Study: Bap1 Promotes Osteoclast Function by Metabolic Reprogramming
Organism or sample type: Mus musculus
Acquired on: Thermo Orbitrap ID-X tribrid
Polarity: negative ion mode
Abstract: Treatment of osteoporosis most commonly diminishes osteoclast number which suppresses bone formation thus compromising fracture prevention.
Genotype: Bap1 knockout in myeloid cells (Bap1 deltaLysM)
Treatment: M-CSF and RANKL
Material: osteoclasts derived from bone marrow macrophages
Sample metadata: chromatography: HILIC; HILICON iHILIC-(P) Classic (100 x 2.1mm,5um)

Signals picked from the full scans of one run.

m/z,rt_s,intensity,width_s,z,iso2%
255.233,11,2.3e5,6,-,-
116.928,13,1.1e5,8,-,-
166.054,13,9.4e4,8,-,-
155.002,13,6.0e4,6,-,-
112.985,15,6.8e4,9,-,-
94.981,19,7.9e5,11,1,3
91.022,19,1.7e5,31,-,-
116.928,19,1.1e5,25,-,-
166.054,19,9.8e4,23,-,-
95.980,22,3.8e4,86,-,-
94.981,26,7.0e5,11,-,-
255.233,32,2.3e5,25,-,-
194.906,32,1.2e5,34,-,-
112.986,40,7.6e4,11,-,-
273.127,47,2.2e5,9,2,-
463.265,49,5.8e4,7,2,-
462.257,49,4.5e4,9,-,-
298.943,51,3.3e6,7,1,4
325.184,51,1.1e6,7,1,3
311.169,51,1.1e6,7,1,3
321.174,51,6.3e5,7,1,-
339.200,51,5.3e5,7,1,-
328.231,51,4.6e5,7,1,-
473.283,51,3.8e5,7,1,-
297.153,51,3.2e5,7,1,-
819.518,51,3.1e5,8,1,-
265.148,51,3.0e5,7,-,-
354.247,51,2.9e5,7,1,-
773.533,51,2.9e5,7,1,10
212.979,51,2.4e5,7,-,-
251.096,51,2.0e5,7,-,-
747.518,51,1.7e5,7,-,-
465.304,51,1.4e5,7,1,-
821.530,51,1.4e5,8,1,-
305.179,51,1.4e5,7,-,-
435.957,51,1.3e5,7,-,-
356.262,51,1.2e5,7,-,-
867.514,51,9.0e4,8,1,-
359.237,51,9.0e4,7,-,-
388.252,51,8.8e4,7,-,-
248.080,51,8.5e4,7,2,-
141.021,51,7.6e4,7,-,-
168.989,51,7.2e4,7,-,-
795.516,51,7.0e4,8,1,-
433.141,51,6.9e4,7,-,-
745.503,51,6.8e4,7,-,-
793.502,51,6.7e4,7,1,-
358.242,51,6.7e4,7,-,-
776.523,51,5.9e4,7,-,-
750.508,51,5.6e4,7,-,-
370.278,51,5.6e4,7,-,-
342.247,51,5.4e4,7,-,-
817.501,51,5.3e4,7,1,-
404.761,51,5.2e4,7,2,-
416.760,51,5.2e4,5,-,-
277.145,51,5.2e4,7,-,-
274.049,51,5.0e4,7,-,-
362.237,51,4.6e4,10,-,-
772.521,51,4.4e4,8,-,-
385.253,51,4.2e4,10,-,-
843.519,51,4.1e4,8,-,-
797.535,51,4.0e4,7,-,-
390.268,51,3.9e4,7,-,-
794.533,51,3.9e4,7,-,-
128.035,51,3.9e4,13,-,-
841.503,51,3.8e4,10,1,-
798.533,51,3.7e4,8,-,-
255.233,52,1.8e7,5,1,1
293.176,52,1.6e6,7,1,-
227.202,52,1.2e6,8,1,-
885.549,52,6.8e5,8,1,13
303.233,52,5.7e5,7,1,-
241.217,52,5.5e5,5,1,-
836.544,52,5.1e5,8,1,21
883.534,52,4.6e5,8,1,-
810.529,52,4.3e5,8,1,27
834.529,52,3.7e5,8,1,-
327.233,52,3.6e5,7,-,-
509.289,52,3.2e5,7,1,-
365.342,52,2.9e5,7,1,-
329.248,52,2.5e5,7,1,-
90.010,52,2.4e5,5,-,-
279.233,52,1.9e5,8,1,-
555.272,52,1.8e5,7,1,-
339.326,52,1.8e5,5,1,-
857.519,52,1.8e5,8,1,-
236.106,52,1.7e5,8,-,-
239.129,52,1.5e5,8,-,-
788.545,52,1.4e5,8,1,-
311.295,52,1.4e5,8,1,-
162.982,52,1.3e5,8,-,-
269.212,52,1.3e5,8,1,-
221.155,52,1.3e5,7,-,-
297.243,52,1.2e5,8,1,-
760.513,52,1.1e5,8,1,-
808.513,52,1.1e5,8,1,-
116.025,52,1.1e5,7,-,-
271.228,52,1.0e5,8,-,-
367.358,52,9.8e4,7,-,-
301.217,52,9.5e4,8,1,-
865.503,52,9.5e4,8,1,-
195.139,52,9.4e4,7,-,-
309.171,52,9.3e4,7,-,-
283.273,52,8.6e4,7,-,-
173.497,52,8.5e4,7,-,-
269.140,52,7.4e4,5,-,-
326.270,52,6.8e4,7,-,-
417.768,52,6.3e4,7,2,-
299.259,52,6.2e4,10,-,-
557.288,52,6.1e4,7,-,-
861.544,52,5.6e4,8,1,-
911.565,52,5.4e4,8,-,-
483.273,52,5.4e4,7,-,-
782.497,52,5.1e4,8,-,-
664.308,52,4.8e4,5,-,-
309.280,52,4.3e4,5,-,-
132.020,52,4.2e4,7,-,-
784.512,52,4.1e4,8,-,-
881.519,52,4.1e4,7,-,-
732.481,52,4.0e4,7,-,-
909.548,52,3.9e4,8,-,-
297.280,52,3.7e4,5,-,-
758.496,52,3.7e4,8,-,-
283.264,54,1.4e7,8,1,2
281.249,54,1.2e6,7,1,7
199.170,54,9.1e5,8,-,-
253.218,54,4.5e5,7,1,22
365.117,54,4.1e5,7,1,-
269.249,54,3.5e5,7,1,-
185.155,54,2.9e5,7,1,-
257.176,54,2.4e5,7,1,-
213.186,54,2.3e5,7,1,-
786.530,54,1.8e5,8,1,-
267.233,54,1.5e5,7,-,-
255.241,54,1.1e5,7,-,-
298.239,54,9.7e4,7,-,-
255.242,54,9.2e4,7,-,-
305.249,54,9.2e4,7,-,-
94.005,54,9.1e4,5,-,-
155.002,54,8.6e4,19,-,-
225.186,54,7.7e4,5,-,-
173.495,54,6.5e4,13,-,-
301.157,54,5.7e4,5,-,-
163.026,54,5.6e4,7,-,-
357.149,54,5.2e4,7,-,-
287.141,54,5.0e4,10,-,-
871.537,54,4.0e4,8,-,-
173.118,54,3.9e4,15,-,-
331.264,54,3.8e4,7,-,-
157.123,56,4.4e6,8,1,-
171.139,56,1.0e6,7,1,-
93.009,56,2.3e5,5,-,-
187.007,56,9.1e4,7,-,-
146.036,56,7.2e4,8,-,-
241.145,56,4.8e4,10,-,-
249.113,56,3.9e4,5,-,-
321.095,57,6.7e5,7,1,6
143.108,57,5.3e5,8,1,-
524.300,57,3.6e5,5,1,-
619.289,57,1.2e5,5,1,-
331.142,57,9.7e4,7,-,-
522.284,57,7.1e4,5,1,-
307.112,57,6.5e4,7,-,-
172.991,57,4.9e4,5,-,-
177.092,57,4.4e4,7,-,-
106.041,57,4.3e4,8,-,-
126.020,57,4.3e4,5,-,-
621.304,57,4.2e4,5,-,-
94.981,59,7.7e5,8,-,-
599.320,59,4.9e5,5,1,-
129.056,59,4.1e5,7,1,-
597.304,59,2.6e5,7,1,-
242.176,59,2.3e5,7,1,-
112.985,59,2.0e5,20,-,-
129.092,59,1.4e5,8,-,-
571.289,59,1.1e5,7,-,-
169.098,59,8.1e4,7,-,-
107.025,59,7.6e4,8,-,-
163.076,59,6.5e4,10,-,-
333.112,59,4.8e4,5,-,-
163.040,59,4.7e4,5,-,-
145.087,59,4.2e4,7,-,-
142.087,59,3.9e4,5,-,-
388.155,61,2.2e5,8,1,-
171.012,61,1.8e5,7,-,-
722.513,61,1.4e5,8,1,12
104.025,61,1.2e5,7,-,-
76.970,61,5.7e4,55,-,-
766.536,61,5.2e4,8,-,-
746.515,61,4.5e4,8,-,-
189.113,61,4.3e4,10,-,-
114.936,62,4.7e5,7,-,-
130.931,62,3.3e5,8,-,-
115.076,62,3.0e5,7,-,-
116.934,62,2.2e5,5,-,-
132.929,62,1.6e5,7,-,-
748.529,62,1.4e5,8,1,21
157.087,62,6.3e4,8,-,-
764.523,62,6.0e4,8,1,-
417.214,62,5.5e4,7,1,-
712.293,62,4.1e4,8,-,-
149.061,62,4.0e4,8,-,-
155.082,62,4.0e4,7,-,-
94.981,64,6.6e5,8,-,-
374.245,64,5.2e5,7,1,-
353.049,64,4.9e5,7,1,-
114.936,64,4.5e5,7,-,-
300.193,64,2.7e5,7,1,-
205.160,64,2.4e5,7,1,-
343.170,64,1.3e5,5,1,-
135.045,64,1.1e5,7,1,-
417.322,64,1.1e5,7,1,-
233.155,64,9.3e4,5,-,-
443.248,64,7.4e4,7,-,-
115.040,64,6.4e4,7,-,-
372.275,64,4.9e4,7,-,-
607.387,64,4.8e4,7,1,-
434.266,64,4.8e4,7,-,-
356.280,64,3.9e4,7,-,-
202.009,64,3.9e4,5,-,-
389.291,66,2.3e5,7,1,-
301.166,66,1.4e5,7,-,-
473.218,66,1.3e5,7,-,-
279.124,66,1.0e5,5,-,-
413.197,66,8.6e4,8,-,-
440.208,66,7.3e4,8,-,-
99.020,66,5.9e4,7,-,-
160.044,66,5.8e4,7,-,-
456.203,66,4.9e4,7,-,-
554.288,66,4.7e4,7,1,-
528.274,68,2.0e5,8,1,-
192.067,68,1.7e5,7,-,-
158.082,68,1.2e5,8,-,-
101.061,68,1.1e5,7,-,-
87.009,68,8.7e4,8,-,-
820.567,68,8.2e4,10,1,19
868.570,68,7.4e4,7,1,-
116.934,68,6.5e4,10,-,-
818.554,68,5.5e4,10,1,-
870.582,68,4.2e4,8,1,-
846.589,68,3.9e4,8,1,-
866.551,68,3.7e4,7,-,-
153.067,69,5.1e5,8,1,3
91.030,69,3.1e5,10,1,-
150.023,69,1.1e5,7,-,-
177.034,69,9.0e4,8,-,-
190.054,69,7.7e4,7,-,-
842.551,69,5.8e4,12,1,-
194.013,69,5.4e4,10,-,-
820.573,69,4.7e4,12,1,33
130.041,69,3.9e4,10,-,-
121.029,71,7.2e5,7,1,-
175.018,71,3.1e5,8,1,7
153.981,71,1.5e5,7,-,-
178.051,71,1.5e5,8,1,-
173.025,71,9.7e4,7,-,-
792.542,71,6.1e4,13,1,32
233.046,71,5.3e4,7,-,-
528.310,71,3.9e4,8,1,-
500.279,73,1.2e6,8,1,2
526.294,73,2.1e5,8,1,-
524.279,73,1.3e5,7,1,-
176.039,73,9.5e4,8,-,-
147.066,73,8.1e4,8,-,-
462.299,73,5.3e4,7,1,-
145.051,73,4.4e4,15,-,-
502.295,73,4.3e4,7,-,-
176.997,73,4.0e4,7,-,-
118.041,73,4.0e4,10,-,-
129.019,74,2.4e5,8,1,-
480.310,74,1.9e5,8,1,-
478.294,74,1.4e5,7,1,-
83.025,74,1.2e5,8,-,-
436.284,74,1.1e5,8,1,-
498.263,74,4.8e4,8,1,-
146.028,74,4.6e4,7,-,-
191.129,74,4.0e4,7,-,-
452.279,76,1.5e5,7,1,-
106.041,76,1.1e5,8,-,-
155.002,76,7.9e4,14,-,-
87.045,76,6.5e4,7,-,-
144.066,76,5.5e4,8,-,-
68.014,76,4.3e4,20,-,-
116.934,76,4.2e4,12,-,-
120.057,78,7.4e4,12,1,-
85.029,78,6.2e4,10,-,-
81.046,78,5.6e4,8,-,-
112.052,78,4.4e4,84,-,-
584.356,79,5.7e5,8,1,3
582.341,79,1.7e5,7,1,-
144.012,79,7.2e4,7,1,-
604.326,79,5.0e4,10,1,-
103.040,79,4.2e4,8,-,-
191.083,79,3.8e4,7,-,-
556.325,81,1.1e6,7,1,4
110.976,81,1.1e5,8,-,-
114.936,81,8.1e4,12,-,-
278.115,81,5.2e4,8,1,-
409.236,81,4.0e4,7,-,-
554.347,81,4.0e4,7,-,-
136.007,83,6.8e5,7,-,-
87.009,83,5.8e5,8,1,-
115.040,83,1.6e5,8,1,-
164.022,83,1.2e5,8,1,-
165.014,83,1.2e5,8,-,-
554.310,83,4.2e4,8,1,-
91.022,84,1.4e5,31,-,-
72.993,84,8.2e4,8,-,-
80.965,84,4.1e4,12,-,-
155.002,86,6.8e4,21,-,-
132.012,88,1.7e6,7,-,-
130.051,88,1.9e5,7,-,-
160.007,88,1.7e5,7,-,-
189.034,88,8.5e4,5,-,-
73.029,88,7.7e4,7,-,-
134.008,88,7.1e4,5,-,-
71.014,88,5.7e4,7,-,-
147.023,88,4.9e4,5,-,-
166.018,90,1.4e6,7,1,4
218.103,90,1.2e6,5,1,-
149.986,90,9.0e4,10,-,-
228.127,90,6.9e4,7,-,-
88.040,90,4.3e4,16,-,-
307.112,91,3.0e5,7,1,-
89.024,95,2.5e6,7,-,-
134.047,97,9.4e4,11,-,-
126.905,97,5.5e4,11,-,-
89.024,98,2.8e6,11,1,-
178.018,98,1.5e5,9,-,-
187.042,98,7.8e4,9,1,-
89.026,102,4.6e4,14,1,-
89.024,104,3.4e6,12,1,-
178.018,104,1.9e5,7,1,3
160.061,105,4.2e4,9,-,-
153.998,107,6.1e4,7,-,-
94.981,109,6.2e5,30,-,-
307.112,109,2.5e5,27,1,3
153.005,109,9.8e4,5,1,-
153.001,113,4.4e4,16,-,-
152.002,114,5.6e6,12,1,5
106.981,116,1.7e5,11,1,4
94.981,118,6.5e5,7,-,-
305.012,118,6.4e4,12,1,8
301.056,120,1.1e5,14,1,-
228.127,120,5.1e4,25,1,-
94.981,121,7.0e5,16,-,-
128.035,121,2.1e5,5,1,-
128.035,130,1.5e6,11,1,1
89.024,130,1.5e5,9,-,-
124.991,130,4.1e4,18,-,-
136.007,132,5.2e4,20,-,-
94.981,134,6.6e5,7,-,-
146.046,136,1.8e5,5,1,-
146.046,139,2.3e5,24,1,1
255.233,139,2.1e5,42,-,-
134.047,139,1.3e5,7,-,-
114.936,139,3.8e4,37,-,-
135.050,145,2.0e5,5,-,-
112.985,146,8.2e4,30,-,-
80.917,146,7.0e4,23,-,-
78.919,146,4.9e4,23,-,-
134.044,148,4.2e4,10,1,19
541.175,148,3.9e4,15,1,7
134.047,150,8.3e6,10,1,-
135.050,150,4.8e5,12,1,-
534.186,150,4.5e4,12,1,-
266.089,152,4.2e5,14,1,-
533.186,152,3.0e5,10,1,3
309.095,152,2.9e5,14,1,1
107.036,152,2.2e5,14,1,-
326.110,152,2.0e5,14,1,1
135.044,152,1.5e5,14,1,-
92.025,152,7.6e4,14,-,-
395.132,152,4.6e4,14,1,-
312.095,152,3.7e4,10,1,-
94.981,153,6.3e5,9,-,-
134.050,155,6.8e4,17,-,-
112.051,158,1.1e5,18,1,-
134.047,162,2.6e6,11,-,-
114.936,162,4.2e4,23,-,-
243.062,165,1.2e5,5,-,-
116.928,165,1.1e5,55,-,-
111.020,167,1.2e5,9,1,-
194.906,167,6.7e4,11,-,-
134.894,167,6.6e4,5,-,-
94.981,169,6.1e5,7,-,-
243.062,169,1.7e5,7,1,1
128.035,169,1.3e5,7,-,-
255.233,171,2.2e5,9,-,-
116.928,171,1.1e5,24,-,-
94.981,173,6.1e5,11,-,-
279.039,173,2.5e5,14,1,25
302.066,173,9.8e4,18,1,25
194.906,173,7.4e4,20,-,-
128.035,174,1.3e5,9,-,-
96.970,174,1.2e5,9,-,-
134.895,176,3.8e5,7,-,-
136.892,176,1.2e5,18,-,-
112.986,176,8.1e4,7,-,-
146.046,176,7.3e4,9,-,-
